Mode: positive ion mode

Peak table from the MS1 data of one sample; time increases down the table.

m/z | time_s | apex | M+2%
619.066 | 157 | 4.0e3 | -
395.192 | 157 | 5.7e3 | -
599.353 | 157 | 4.5e3 | -
767.403 | 157 | 3.5e3 | -
392.187 | 157 | 2.2e4 | -
373.215 | 157 | 1.6e4 | -
261.795 | 157 | 1.2e4 | -
520.306 | 157 | 9.7e3 | -
384.203 | 157 | 8.8e3 | -
574.294 | 157 | 7.6e3 | -
520.505 | 158 | 1.5e4 | -
520.705 | 158 | 1.0e4 | -
574.695 | 158 | 9.8e3 | -
574.493 | 158 | 9.7e3 | -
650.379 | 158 | 7.8e3 | -
520.906 | 158 | 6.7e3 | -
650.129 | 158 | 6.4e3 | -
677.351 | 158 | 8.5e3 | -
456.849 | 158 | 5.0e3 | -
677.925 | 158 | 4.1e3 | -
456.648 | 158 | 3.7e3 | -
677.638 | 158 | 9.9e3 | -
677.496 | 158 | 9.1e3 | -
790.242 | 158 | 7.6e3 | -
592.938 | 158 | 6.3e3 | -
790.075 | 158 | 6.1e3 | -
790.579 | 158 | 5.0e3 | -
593.187 | 158 | 4.2e3 | -
592.808 | 158 | 4.2e3 | -
677.779 | 159 | 6.3e3 | -
362.241 | 159 | 4.8e3 | -
388.254 | 160 | 2.4e4 | -
593.906 | 160 | 1.4e4 | -
371.229 | 160 | 1.3e4 | -
594.110 | 160 | 1.2e4 | -
160.987 | 160 | 1.2e4 | -
594.306 | 160 | 8.4e3 | -
495.260 | 160 | 4.8e3 | -
177.138 | 160 | 3.9e3 | -
409.181 | 160 | 3.7e3 | -
593.706 | 160 | 9.9e3 | -
705.940 | 160 | 6.4e3 | -
742.128 | 160 | 5.2e3 | -
706.376 | 160 | 5.1e3 | -
617.948 | 160 | 5.1e3 | -
519.764 | 160 | 4.8e3 | -
386.872 | 160 | 4.7e3 | -
126.993 | 160 | 4.3e3 | -
594.507 | 160 | 4.0e3 | -
618.200 | 160 | 4.0e3 | -
699.357 | 160 | 1.6e4 | -
667.343 | 160 | 1.1e4 | -
706.082 | 160 | 7.2e3 | -
706.365 | 160 | 5.8e3 | -
823.421 | 160 | 3.9e3 | -
495.095 | 160 | 3.6e3 | -
599.385 | 160 | 3.5e3 | -
61.008 | 160 | 3.4e3 | -
667.090 | 161 | 1.3e4 | -
699.102 | 161 | 1.1e4 | -
706.226 | 161 | 5.9e3 | -
823.598 | 161 | 5.4e3 | -
687.319 | 161 | 4.7e3 | -
618.080 | 161 | 4.5e3 | -
577.339 | 161 | 5.0e3 | -
543.616 | 161 | 1.1e4 | -
605.310 | 161 | 1.0e4 | -
215.125 | 161 | 9.5e3 | -
627.297 | 161 | 7.8e3 | -
377.145 | 161 | 7.3e3 | -
140.998 | 161 | 6.4e3 | -
616.299 | 161 | 4.7e3 | -
336.194 | 161 | 4.5e3 | -
236.073 | 161 | 3.9e3 | -
599.996 | 161 | 3.4e3 | -
328.159 | 161 | 1.5e4 | -
147.091 | 161 | 1.3e4 | -
272.186 | 161 | 1.3e4 | -
450.247 | 161 | 7.0e3 | -
306.144 | 161 | 4.1e3 | -
417.454 | 161 | 3.6e3 | -
291.145 | 162 | 4.0e3 | -
830.002 | 162 | 3.6e3 | -
766.761 | 162 | 1.9e4 | -
787.370 | 162 | 1.4e4 | -
759.769 | 162 | 1.3e4 | -
957.944 | 162 | 1.0e4 | -
787.117 | 162 | 8.7e3 | -
630.101 | 162 | 8.7e3 | -
793.186 | 162 | 7.8e3 | -
630.297 | 162 | 7.6e3 | -
830.197 | 162 | 6.8e3 | -
767.162 | 162 | 6.6e3 | -
629.897 | 162 | 6.3e3 | -
638.972 | 162 | 6.2e3 | -
830.794 | 162 | 5.5e3 | -
763.564 | 162 | 5.1e3 | -
763.369 | 162 | 4.9e3 | -
639.136 | 162 | 4.6e3 | -
792.985 | 162 | 4.6e3 | -
